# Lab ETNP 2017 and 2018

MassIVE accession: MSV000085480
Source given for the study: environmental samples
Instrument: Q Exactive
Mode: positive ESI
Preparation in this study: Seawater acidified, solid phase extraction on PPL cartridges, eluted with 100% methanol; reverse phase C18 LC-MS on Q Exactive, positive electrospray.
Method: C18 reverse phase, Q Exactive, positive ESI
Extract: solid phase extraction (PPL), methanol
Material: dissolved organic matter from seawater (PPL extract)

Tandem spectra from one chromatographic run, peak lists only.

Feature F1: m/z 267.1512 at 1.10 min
high (50-100%): 112.076, 267.152. mid (15-50%): 156.083. low (0-15%): 220.906.

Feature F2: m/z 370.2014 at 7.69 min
high (50-100%): 234.128, 290.191, 308.201, 370.206. mid (15-50%): 248.107, 260.108, 275.167, 292.170, 316.170, 326.212, 329.136, 329.173, 334.181, 352.194.

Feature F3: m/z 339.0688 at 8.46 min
high (50-100%): 84.960, 316.053. mid (15-50%): 102.970, 288.058, 306.068, 334.064. low (0-15%): 120.981, 125.986, 129.958, 270.049, 298.042, 315.887, 315.941, 339.069.

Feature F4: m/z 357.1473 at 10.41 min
high (50-100%): 357.147. low (0-15%): 86.020, 91.871, 109.102, 111.042, 163.192, 219.078, 243.193, 259.058.

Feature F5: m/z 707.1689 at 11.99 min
high (50-100%): 707.169. low (0-15%): 91.058, 167.056, 225.042, 287.008, 301.061, 357.069, 358.069, 359.068, 361.025, 362.027, 363.025, 371.164, 432.089.

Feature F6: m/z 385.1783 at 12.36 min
high (50-100%): 385.178. mid (15-50%): 123.042. low (0-15%): 121.062, 137.058, 148.056, 197.080, 237.109, 255.120, 335.243.

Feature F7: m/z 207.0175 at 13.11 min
high (50-100%): 115.964. mid (15-50%): 133.975. low (0-15%): 116.972, 138.980, 156.991, 165.114, 165.991, 184.002, 207.018.

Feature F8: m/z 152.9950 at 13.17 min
high (50-100%): 89.002, 111.968, 112.018. mid (15-50%): 88.004, 98.007, 100.014, 117.960, 129.979, 135.970. low (0-15%): 88.952, 101.011, 111.020, 140.976, 152.995.

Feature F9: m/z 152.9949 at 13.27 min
high (50-100%): 89.002, 98.007, 111.968, 129.979. mid (15-50%): 88.004, 88.953, 100.015, 101.011, 112.018, 117.960, 135.970. low (0-15%): 88.023, 97.010, 140.976.
